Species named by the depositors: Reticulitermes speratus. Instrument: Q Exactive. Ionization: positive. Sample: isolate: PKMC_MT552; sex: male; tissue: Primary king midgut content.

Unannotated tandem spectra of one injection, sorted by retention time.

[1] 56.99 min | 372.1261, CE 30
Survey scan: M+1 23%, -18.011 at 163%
90.9483,7; 91.0577,16; 103.0408,7; 114.9158,7; 184.9705,18
186.9354,12; 208.9565,14; 226.9671,100; 227.0165,15; 227.9694,12
244.9784,16; 269.0140,39; 334.0033,8

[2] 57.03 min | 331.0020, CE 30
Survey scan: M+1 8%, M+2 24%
95.9586,3; 98.9848,100; 159.0420,16; 176.9894,10; 223.0631,5
270.2801,4; 272.9290,3

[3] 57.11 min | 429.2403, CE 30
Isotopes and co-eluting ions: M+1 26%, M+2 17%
218.0110,50; 327.0782,100; 347.2408,35; 390.7107,34; 400.0378,36

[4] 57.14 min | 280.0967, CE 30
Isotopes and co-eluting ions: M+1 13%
57.0709,7; 90.9484,6; 107.9510,5; 118.9431,14; 125.9615,4
130.9796,6; 135.9457,58; 136.9538,13; 141.9716,3; 144.9588,5
148.9903,3; 149.0237,100; 150.0269,19; 153.9563,41; 160.9898,19
162.9689,6; 167.0347,3; 177.9927,24; 179.0005,35; 191.0705,7
196.0033,18; 205.0163,8; 209.0813,14; 220.0403,8; 221.0473,25
280.0980,4

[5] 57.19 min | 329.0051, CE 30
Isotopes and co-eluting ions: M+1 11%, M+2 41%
98.9848,100; 159.0419,16; 174.9925,9; 176.9900,3; 184.9699,6

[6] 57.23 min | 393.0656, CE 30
57.0708,13; 58.0741,4; 71.0863,21; 72.0895,5; 149.0236,100
150.0270,56; 151.0282,10; 167.0342,9; 168.0378,4; 191.0705,9
192.0744,5; 208.8832,7; 209.0810,13; 210.0844,7; 225.8864,6
226.8945,8; 236.8792,4; 248.9148,16; 250.8944,4; 264.9096,4
266.9241,19; 267.9308,4; 268.9412,3; 290.9617,3; 308.9709,18

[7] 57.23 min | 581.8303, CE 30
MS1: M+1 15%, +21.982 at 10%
54.1917,32; 86.3919,36; 91.5943,46; 130.4333,39; 188.5179,42
257.9758,48; 330.8456,100

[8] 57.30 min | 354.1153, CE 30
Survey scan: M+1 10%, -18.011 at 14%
174.7900,48; 208.9564,63; 226.9715,62; 245.2233,43; 266.8460,51
269.0139,100; 341.2500,47

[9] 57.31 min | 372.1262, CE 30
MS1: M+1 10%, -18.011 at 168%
147.0657,9; 149.0009,9; 150.9142,10; 184.9706,24; 208.9570,31
226.9673,100; 227.0159,19; 269.0137,44; 279.8279,12; 285.0105,10

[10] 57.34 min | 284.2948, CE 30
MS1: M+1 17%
60.9397,5; 67.0551,6; 96.9300,6; 109.1018,11; 116.9668,27
159.0139,26; 175.1111,5; 198.2264,5; 199.0446,7; 201.0603,21
235.2200,6; 241.0915,15; 243.1079,12; 284.2951,100

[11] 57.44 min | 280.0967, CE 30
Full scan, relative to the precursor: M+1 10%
57.0708,8; 90.9484,6; 107.9511,4; 118.9430,18; 130.9794,6
135.9457,57; 136.9539,13; 144.9591,4; 149.0237,100; 150.0269,19
153.9563,41; 160.9899,23; 162.9693,6; 163.9771,4; 165.9933,3
177.9925,24; 179.0004,31; 191.0703,8; 196.0032,18; 205.0163,9
209.0816,12; 220.0392,7; 221.0473,28; 238.0504,4

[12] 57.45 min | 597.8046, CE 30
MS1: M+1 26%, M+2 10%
62.0631,81; 73.0112,85; 119.0103,100; 120.0023,82; 135.8464,97
139.9641,94; 199.8521,91; 340.3031,100
